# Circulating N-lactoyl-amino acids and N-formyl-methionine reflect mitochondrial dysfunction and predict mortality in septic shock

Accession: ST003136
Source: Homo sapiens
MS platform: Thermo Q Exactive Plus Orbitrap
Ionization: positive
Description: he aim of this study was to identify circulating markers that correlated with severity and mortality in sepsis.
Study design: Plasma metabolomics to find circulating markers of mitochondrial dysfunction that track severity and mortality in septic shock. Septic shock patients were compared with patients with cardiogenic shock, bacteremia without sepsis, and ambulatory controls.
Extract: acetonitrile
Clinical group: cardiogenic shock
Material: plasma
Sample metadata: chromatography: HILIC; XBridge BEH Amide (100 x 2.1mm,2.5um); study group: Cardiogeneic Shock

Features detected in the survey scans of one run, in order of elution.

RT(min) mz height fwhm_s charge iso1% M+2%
1.60 197.128 1.5e5 6 - - -
1.62 77.949 8.6e5 3 - - -
1.62 207.149 8.3e5 3 - - -
1.62 627.534 7.7e5 5 - - -
1.62 674.531 7.2e5 3 - - -
1.62 98.984 7.1e5 12 - - -
1.62 728.578 6.9e5 5 - - -
1.62 810.660 6.6e5 5 - - -
1.62 601.188 5.7e5 3 - - -
1.62 506.360 5.1e5 6 - - -
1.62 592.470 5.0e5 6 - - -
1.62 799.668 4.4e5 6 - - -
1.62 78.285 3.9e5 5 - - -
1.62 81.064 3.7e5 3 - - -
1.62 147.055 3.4e5 10 - - -
1.62 777.586 3.3e5 5 - - -
1.62 590.454 3.1e5 5 - - -
1.62 198.031 3.1e5 5 - - -
1.62 797.654 2.9e5 5 - - -
1.62 887.563 2.1e5 5 - - -
1.62 107.049 1.6e5 5 - - -
1.62 301.074 1.5e5 9 - - -
1.64 372.311 1.0e6 6 1 31 -
1.64 199.108 2.6e5 6 - - -
1.66 550.387 8.7e5 6 - - -
1.66 285.124 5.0e5 22 1 22 -
1.66 538.386 4.5e5 5 - - -
1.66 179.128 4.1e5 7 - - -
1.66 466.329 2.6e5 3 - - -
1.66 408.224 2.1e5 8 - - -
1.66 152.128 2.0e5 7 - - -
1.66 156.102 1.9e5 16 - - -
1.66 271.058 1.6e5 5 - - -
1.67 812.494 1.1e6 6 1 49 -
1.67 548.372 1.0e6 6 1 29 -
1.67 834.478 1.0e6 5 1 44 -
1.67 358.295 9.0e5 5 - - -
1.67 390.213 6.5e5 3 - - -
1.67 357.086 6.5e5 3 - - -
1.67 566.321 6.3e5 5 - - -
1.67 86.096 5.8e5 6 - - -
1.67 536.371 4.8e5 6 - - -
1.67 582.424 3.6e5 6 - - -
1.67 602.393 3.2e5 6 - - -
1.67 192.105 2.3e5 12 - - -
1.69 356.279 1.1e6 5 - - -
1.69 104.107 8.0e5 6 - - -
1.69 366.264 4.2e5 5 - - -
1.69 780.456 3.6e5 7 1 44 -
1.69 438.297 3.5e5 3 - - -
1.69 302.215 3.1e5 5 - - -
1.69 496.710 2.5e5 6 - - -
1.69 104.105 1.8e5 8 - - -
1.71 508.340 1.1e6 6 1 34 -
1.71 528.310 8.9e5 6 1 41 -
1.71 478.330 7.8e5 5 - - -
1.71 810.477 6.9e5 5 1 41 -
1.71 124.083 5.5e5 5 - - -
1.71 504.309 4.0e5 6 - - -
1.71 497.374 2.9e5 7 - - -
1.71 578.392 2.8e5 6 - - -
1.71 87.384 1.6e5 5 - - -
1.71 124.334 1.3e5 6 - - -
1.73 416.316 4.9e5 6 - - -
1.73 500.277 1.8e5 5 - - -
1.75 340.248 4.1e5 7 - - -
1.75 330.264 2.8e5 9 - - -
1.75 111.092 5.0e4 16 - - -
1.77 366.104 6.5e5 9 1 19 -
1.77 132.102 1.9e5 7 - - -
1.79 201.077 2.4e5 13 - - -
1.79 758.625 2.0e5 6 - - -
1.79 78.173 1.8e5 7 - - -
1.79 308.043 1.7e5 8 - - -
1.79 476.276 1.6e5 6 - - -
1.79 818.637 1.3e5 12 1 53 -
1.79 195.113 1.3e5 12 - - -
1.79 490.291 1.2e5 5 - - -
1.79 414.321 1.1e5 8 - - -
1.79 128.107 1.1e5 14 - - -
1.79 221.092 8.3e4 12 - - -
1.79 132.044 7.6e4 16 - - -
1.79 157.076 7.3e4 22 - - -
1.79 81.053 7.1e4 16 - - -
1.79 418.129 6.3e4 7 - - -
1.79 154.086 6.3e4 7 - - -
1.79 326.097 5.4e4 6 - - -
1.81 218.092 7.8e5 14 1 12 -
1.81 398.326 5.5e5 7 1 20 -
1.81 179.118 4.7e5 8 - - -
1.81 144.102 4.0e5 10 - - -
1.81 540.365 2.7e5 10 - - -
1.81 249.097 1.9e5 8 - - -
1.81 145.076 1.6e5 12 - - -
1.81 122.096 1.6e5 10 - - -
1.81 674.531 1.5e5 8 - - -
1.81 412.306 1.4e5 7 - - -
1.81 452.277 1.4e5 7 - - -
1.81 324.100 1.1e5 7 - - -
1.81 175.034 9.9e4 8 - - -
